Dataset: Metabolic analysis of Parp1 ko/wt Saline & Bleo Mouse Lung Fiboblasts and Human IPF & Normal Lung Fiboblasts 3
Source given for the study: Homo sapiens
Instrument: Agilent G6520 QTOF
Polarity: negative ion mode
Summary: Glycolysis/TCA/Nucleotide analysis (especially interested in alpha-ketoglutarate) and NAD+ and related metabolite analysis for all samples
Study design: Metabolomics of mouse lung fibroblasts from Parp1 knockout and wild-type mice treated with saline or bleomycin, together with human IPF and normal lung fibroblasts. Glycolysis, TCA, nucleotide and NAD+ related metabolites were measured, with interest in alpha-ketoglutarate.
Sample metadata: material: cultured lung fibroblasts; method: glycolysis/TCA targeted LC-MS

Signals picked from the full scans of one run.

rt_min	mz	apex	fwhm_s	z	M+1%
28.22	339.022	6.3e2	13	-	-
28.22	280.980	5.8e2	13	-	-
28.22	316.065	4.5e2	13	-	-
28.23	336.898	9.5e2	53	-	-
28.23	551.013	8.6e2	6	-	-
28.23	1063.027	8.5e2	12	-	-
28.23	181.007	7.9e2	9	-	-
28.23	429.009	7.0e2	13	-	-
28.23	257.238	6.4e2	41	-	-
28.23	994.036	6.1e2	9	-	-
28.23	962.992	5.8e2	8	-	-
28.23	345.087	5.5e2	12	-	-
28.23	757.979	5.5e2	16	-	-
28.23	1032.004	5.5e2	37	-	-
28.25	509.014	9.5e2	6	-	-
28.25	269.249	9.5e2	14	-	-
28.25	137.037	9.1e2	8	-	-
28.25	551.019	8.9e2	8	-	-
28.25	709.938	8.8e2	12	-	-
28.25	866.995	8.8e2	12	1	52
28.25	511.009	8.1e2	6	-	-
28.25	1080.008	7.8e2	22	-	-
28.25	591.978	6.7e2	10	-	-
28.25	236.174	4.9e2	20	-	-
28.25	271.083	4.8e2	19	-	-
28.25	715.014	4.8e2	5	-	-
28.27	1186.148	9.9e2	6	-	-
28.27	197.059	9.7e2	6	-	-
28.27	1010.019	9.5e2	10	-	-
28.27	866.014	9.4e2	10	-	-
28.27	935.967	9.2e2	4	-	-
28.27	113.022	8.9e2	11	-	-
28.27	777.006	8.3e2	5	-	-
28.27	924.049	8.2e2	7	-	-
28.27	195.030	8.0e2	13	-	-
28.27	994.026	7.9e2	9	-	-
28.27	990.012	7.1e2	6	-	-
28.27	435.089	6.2e2	11	-	-
28.27	255.378	5.6e2	18	-	-
28.27	1005.011	5.5e2	10	-	-
28.27	205.157	5.3e2	6	-	-
28.27	1022.034	4.8e2	12	-	-
28.27	156.941	4.7e2	5	-	-
28.28	257.820	7.2e2	7	-	-
28.28	332.917	5.7e2	26	-	-
28.28	150.936	5.2e2	16	-	-
28.28	211.928	5.1e2	16	-	-
28.28	433.296	5.0e2	9	-	-
28.30	909.052	6.6e2	38	-	-
28.30	270.937	6.6e2	13	-	-
28.32	330.974	5.1e2	6	-	-
28.33	313.904	4.5e2	7	-	-
28.35	196.904	5.6e2	4	-	-
28.37	242.214	5.6e2	13	-	-
28.38	225.076	5.0e2	12	-	-
28.40	195.030	5.8e2	14	-	-
28.42	263.056	7.4e2	7	-	-
28.42	279.230	6.2e2	44	-	-
28.43	129.091	7.1e2	76	-	-
28.43	274.051	6.3e2	20	-	-
28.43	661.366	4.6e2	21	-	-
28.43	884.004	4.3e2	23	-	-
28.45	248.047	9.1e2	7	-	-
28.45	174.989	7.9e2	9	-	-
28.45	364.887	6.9e2	40	-	-
28.45	211.063	5.3e2	9	-	-
28.45	444.964	4.4e2	7	-	-
28.47	233.923	9.6e2	62	-	-
28.47	287.911	6.0e2	39	-	-
28.47	380.988	5.2e2	8	-	-
28.48	268.152	5.8e2	8	-	-
28.52	305.017	7.2e2	9	-	-
28.52	212.929	6.0e2	21	-	-
28.52	310.902	4.4e2	23	-	-
28.53	209.932	8.5e2	10	-	-
28.53	176.987	7.6e2	4	-	-
28.53	223.019	6.4e2	8	-	-
28.53	329.918	5.4e2	11	-	-
28.53	603.960	5.3e2	21	-	-
28.53	242.216	4.9e2	9	-	-
28.55	250.039	5.6e2	15	-	-
28.55	297.243	4.9e2	8	-	-
28.57	259.920	5.3e2	11	-	-
28.58	130.087	7.5e2	77	-	-
28.58	423.086	5.5e2	13	-	-
28.58	725.525	4.9e2	6	-	-
28.58	271.089	4.5e2	12	-	-
28.58	470.257	4.4e2	30	-	-
28.60	339.028	6.0e2	14	-	-
28.60	236.170	5.4e2	10	-	-
28.60	257.817	5.3e2	39	-	-
28.60	1177.234	4.9e2	30	-	-
28.60	757.981	4.6e2	30	-	-
28.62	271.156	7.9e2	14	-	-
28.62	724.496	4.4e2	8	-	-
28.63	325.019	8.3e2	23	-	-
28.63	316.059	5.0e2	23	-	-
28.65	435.081	7.1e2	24	-	-
28.65	250.979	4.8e2	15	-	-
28.65	156.943	4.8e2	14	-	-
